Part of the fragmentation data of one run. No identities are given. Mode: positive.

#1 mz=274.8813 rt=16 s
strong (>30%): 273.168
medium (5-30%): 273.133

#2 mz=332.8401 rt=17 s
strong (>30%): 240.269 331.210
medium (5-30%): 241.274
weak (<5%): 206.891 259.116

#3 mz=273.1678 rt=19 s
strong (>30%): 273.167
medium (5-30%): 151.000 194.990
weak (<5%): 157.011 166.995 271.152 271.196

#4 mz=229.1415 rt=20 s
strong (>30%): 152.944 170.955
medium (5-30%): 155.933 188.063 188.964 229.143

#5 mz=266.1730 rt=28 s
strong (>30%): 186.185
medium (5-30%): 158.957 176.973 186.089 187.189 188.185 204.966 206.071

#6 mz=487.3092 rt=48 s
strong (>30%): 355.265
medium (5-30%): 159.118 227.183 241.190 245.152 261.187 356.266 373.272
weak (<5%): 213.165 348.168

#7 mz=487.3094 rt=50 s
strong (>30%): 355.262 356.267
medium (5-30%): 147.115 159.118 173.131 199.148 213.164 227.180 245.151 247.170 261.187 273.188 337.253 373.279 425.269
weak (<5%): 214.168

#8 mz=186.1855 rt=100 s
strong (>30%): 186.186
medium (5-30%): 157.090 158.096
weak (<5%): 149.944 152.929 155.025 167.952

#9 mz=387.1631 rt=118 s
strong (>30%): 327.158
medium (5-30%): 152.944 261.138 309.147 327.080 328.161 329.159 335.165
weak (<5%): 185.993 325.147 328.086 385.293

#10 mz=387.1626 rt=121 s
strong (>30%): 327.158
medium (5-30%): 261.135 309.150 325.149 327.078 328.162 329.155
weak (<5%): 170.955 310.150 312.137 328.082

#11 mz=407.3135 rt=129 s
strong (>30%): 327.078 328.081
medium (5-30%): 153.068 215.026 228.090 233.035 251.049 329.088 407.312
weak (<5%): 152.063 213.186 307.223 339.239

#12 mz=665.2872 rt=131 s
strong (>30%): 325.200
medium (5-30%): 321.237 322.221 323.149 324.249 326.203 337.111 339.213 341.228 343.220 353.227 355.215 363.073 365.268 365.307

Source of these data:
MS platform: maXis
Study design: Synthetic mixtures of acyl esters were made by esterification with fatty acids of different chain lengths and analysed by LC-MS/MS to create reference MS/MS spectra. These spectra support reverse metabolomics searches of public data. No biological comparison is designed.
Sample: material: synthetic acyl ester mixture with fatty acid C11:0; method: LC-MS/MS, maXis Q-ToF, positive mode; run type: standard
Study: Synthetic mixtures of acyl esters
Accession: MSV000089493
